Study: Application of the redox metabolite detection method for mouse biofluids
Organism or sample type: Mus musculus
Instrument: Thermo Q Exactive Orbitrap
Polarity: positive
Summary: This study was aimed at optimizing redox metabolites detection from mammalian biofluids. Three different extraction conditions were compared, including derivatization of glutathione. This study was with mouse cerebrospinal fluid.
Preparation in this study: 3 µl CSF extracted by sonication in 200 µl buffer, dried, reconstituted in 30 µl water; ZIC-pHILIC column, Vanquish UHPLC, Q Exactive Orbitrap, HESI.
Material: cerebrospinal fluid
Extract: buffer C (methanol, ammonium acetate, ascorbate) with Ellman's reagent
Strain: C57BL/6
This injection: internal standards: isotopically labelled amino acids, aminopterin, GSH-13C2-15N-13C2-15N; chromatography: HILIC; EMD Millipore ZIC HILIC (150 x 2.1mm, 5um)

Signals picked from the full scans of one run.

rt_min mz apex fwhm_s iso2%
6.57 362.211 3.9e4 180 -
6.57 229.199 3.3e4 52 -
6.57 542.959 3.2e4 13 -
6.57 234.149 2.7e4 28 -
6.59 222.097 5.2e4 21 -
6.59 172.097 4.2e4 109 -
6.59 452.394 3.3e4 97 -
6.59 252.123 3.1e4 100 -
6.59 173.119 2.8e4 36 -
6.59 158.190 2.3e4 19 -
6.59 824.767 2.3e4 9 -
6.62 244.092 8.8e4 19 -
6.62 186.076 4.0e4 48 -
6.62 905.832 2.6e4 24 -
6.62 118.050 2.4e4 37 -
6.62 174.112 2.4e4 15 -
6.64 157.061 8.5e4 24 -
6.64 173.165 6.2e4 102 -
6.64 190.050 4.8e4 135 -
6.64 238.180 2.9e4 19 -
6.64 340.971 2.7e4 39 -
6.64 877.802 2.7e4 45 -
6.64 317.149 2.6e4 22 -
6.64 230.175 2.3e4 15 -
6.64 235.056 2.0e4 13 -
6.67 240.096 1.0e5 6 -
6.67 224.113 9.2e4 25 -
6.67 182.190 8.6e4 60 -
6.67 166.071 7.9e4 4 -
6.67 245.160 6.0e4 16 -
6.67 535.265 4.2e4 134 -
6.67 201.087 4.2e4 21 -
6.67 127.087 3.9e4 15 -
6.67 270.315 3.2e4 60 -
6.67 284.331 3.2e4 15 -
6.67 211.180 3.1e4 39 -
6.67 202.071 3.0e4 15 -
6.67 142.086 2.8e4 33 -
6.67 147.076 2.7e4 10 -
6.67 222.112 2.7e4 19 -
6.67 143.081 2.5e4 22 -
6.67 196.105 2.4e4 14 -
6.69 291.252 3.4e4 183 -
6.69 125.107 3.3e4 150 -
6.69 600.467 2.7e4 49 -
6.69 205.137 2.7e4 51 -
6.69 141.139 2.3e4 16 -
6.69 227.200 2.1e4 28 -
6.72 267.058 4.9e4 21 -
6.72 117.102 4.7e4 246 -
6.72 278.269 2.9e4 69 -
6.72 103.956 2.4e4 43 -
6.72 220.182 2.4e4 36 -
6.74 246.094 4.2e4 22 -
6.74 154.050 4.0e4 45 -
6.74 360.977 3.1e4 63 -
6.74 217.107 3.0e4 18 -
6.74 136.039 2.8e4 16 -
6.74 205.118 2.7e4 10 -
6.74 211.019 2.7e4 28 -
6.74 601.522 2.6e4 15 -
6.77 451.007 9.5e4 85 -
6.77 122.060 2.9e4 43 -
6.77 144.175 2.8e4 61 -
6.77 557.246 2.5e4 17 -
6.77 417.238 2.3e4 9 -
6.77 220.133 2.1e4 12 -
6.79 367.143 6.7e4 19 -
6.79 405.299 2.8e4 45 -
6.79 277.237 2.3e4 36 -
6.79 156.102 2.2e4 12 -
6.82 227.086 8.5e4 16 -
6.82 140.118 4.4e4 148 -
6.82 178.035 4.1e4 198 -
6.82 685.202 2.7e4 61 -
6.82 79.021 2.6e4 12 -
6.82 388.342 2.3e4 8 -
6.82 238.111 2.2e4 13 -
6.84 445.119 2.8e4 21 -
6.84 279.180 2.5e4 16 -
6.84 473.102 2.4e4 27 -
6.84 127.112 2.3e4 36 -
6.87 417.040 7.0e4 67 -
6.87 170.165 5.2e4 106 -
6.87 194.048 4.3e4 25 -
6.87 850.783 3.0e4 16 -
6.87 612.181 3.0e4 33 -
6.87 378.996 2.8e4 16 -
6.87 185.117 2.6e4 37 -
6.87 193.159 2.5e4 34 -
6.87 143.118 2.4e4 12 -
6.87 313.175 2.3e4 19 -
6.87 182.165 2.2e4 19 -
6.87 153.127 2.1e4 28 -
6.87 158.081 2.0e4 10 -
6.89 183.149 1.2e5 9 -
6.89 165.087 9.9e4 7 -
6.89 185.092 7.1e4 30 -
6.89 155.118 6.5e4 10 -
6.89 176.092 6.5e4 15 -
6.89 148.097 5.1e4 31 -
6.89 217.082 4.6e4 19 -
6.89 207.062 4.6e4 21 -
6.89 400.254 4.4e4 99 -
6.89 144.102 2.9e4 36 -
6.89 127.075 2.2e4 12 -
6.89 213.185 1.9e4 18 -
6.92 172.141 2.8e4 136 -
6.92 166.086 2.5e4 9 -
6.92 654.950 2.2e4 15 -
6.94 257.074 8.3e4 19 -
6.94 521.381 4.2e4 69 -
6.94 139.075 3.1e4 18 -
6.97 203.139 1.1e5 18 -
6.97 244.079 8.0e4 40 -
6.97 129.102 6.0e4 22 -
6.97 358.201 3.0e4 63 -
6.97 457.974 2.8e4 39 -
6.97 240.180 2.7e4 27 -
6.97 247.226 2.6e4 11 -
6.97 220.177 2.0e4 11 -
6.97 589.450 1.9e4 6 -
6.99 422.337 3.9e4 222 -
6.99 308.279 3.7e4 127 -
6.99 127.050 3.7e4 13 -
6.99 621.439 3.6e4 123 -
6.99 293.134 3.4e4 25 -
6.99 270.217 3.3e4 73 -
6.99 372.319 2.5e4 8 -
6.99 626.534 2.3e4 10 -
6.99 376.305 2.2e4 12 -
7.02 614.482 4.7e4 75 -
7.02 300.201 3.9e4 72 -
7.02 160.097 3.7e4 24 -
7.02 186.185 3.6e4 186 -
7.02 127.087 3.5e4 24 -
7.02 248.076 3.1e4 15 -
7.02 112.039 3.1e4 57 -
7.02 557.246 2.9e4 49 -
7.02 158.045 2.7e4 15 -
7.02 483.408 2.5e4 8 -
7.02 122.096 2.4e4 51 -
7.04 243.170 8.4e4 19 -
7.04 130.086 6.5e4 28 -
7.04 240.109 6.3e4 24 -
7.04 175.071 4.1e4 16 -
7.04 630.048 3.3e4 24 -
7.04 197.154 2.9e4 75 -
7.04 228.050 2.5e4 15 -
7.04 197.053 2.4e4 11 -
7.04 141.139 2.1e4 21 -
7.07 196.980 4.4e4 69 -
7.07 752.513 3.0e4 54 -
7.07 280.162 2.6e4 107 -
7.07 340.267 2.2e4 12 -
7.09 243.965 5.9e4 73 -
7.09 336.105 2.6e4 22 -
7.09 220.133 2.4e4 18 -
7.09 177.112 2.2e4 7 -
7.12 150.112 7.2e4 52 -
7.12 466.907 4.0e4 9 -
7.12 123.097 3.3e4 15 -
7.12 198.112 3.3e4 146 -
7.12 326.378 3.0e4 36 -
7.12 231.097 2.9e4 12 -
7.12 612.181 2.7e4 6 -
7.12 227.200 2.7e4 9 -
7.12 312.228 2.5e4 13 -
7.14 111.092 9.8e4 27 -
7.14 240.096 7.9e4 15 -
7.14 332.005 2.8e4 69 -
7.14 168.138 2.8e4 43 -
7.14 293.195 2.6e4 24 -
7.14 220.182 2.3e4 19 -
7.14 191.128 2.2e4 15 -
7.14 416.215 2.1e4 13 -
7.16 364.136 4.8e4 69 -
7.16 665.465 3.1e4 43 -
7.16 256.175 2.7e4 6 -
7.19 126.055 3.6e4 130 -
7.21 355.116 2.7e4 24 -
7.21 193.122 2.1e4 10 -
7.24 194.102 5.0e4 18 -
7.24 436.304 2.7e4 15 -
7.24 169.086 2.5e4 69 -
7.26 128.953 9.5e4 63 -
7.26 90.091 8.7e4 24 -
7.26 154.086 3.3e4 115 -
7.26 143.040 3.2e4 88 -
7.26 200.201 2.6e4 16 -
7.26 220.177 2.2e4 6 -
7.26 211.019 2.0e4 7 -
7.29 405.299 2.7e4 25 -
7.34 435.300 7.7e4 76 -
7.34 358.980 6.3e4 85 -
7.34 597.971 4.6e4 15 -
7.34 476.321 4.5e4 207 -
7.34 408.368 4.5e4 70 -
7.34 230.140 4.4e4 102 -
7.34 601.522 3.8e4 31 -
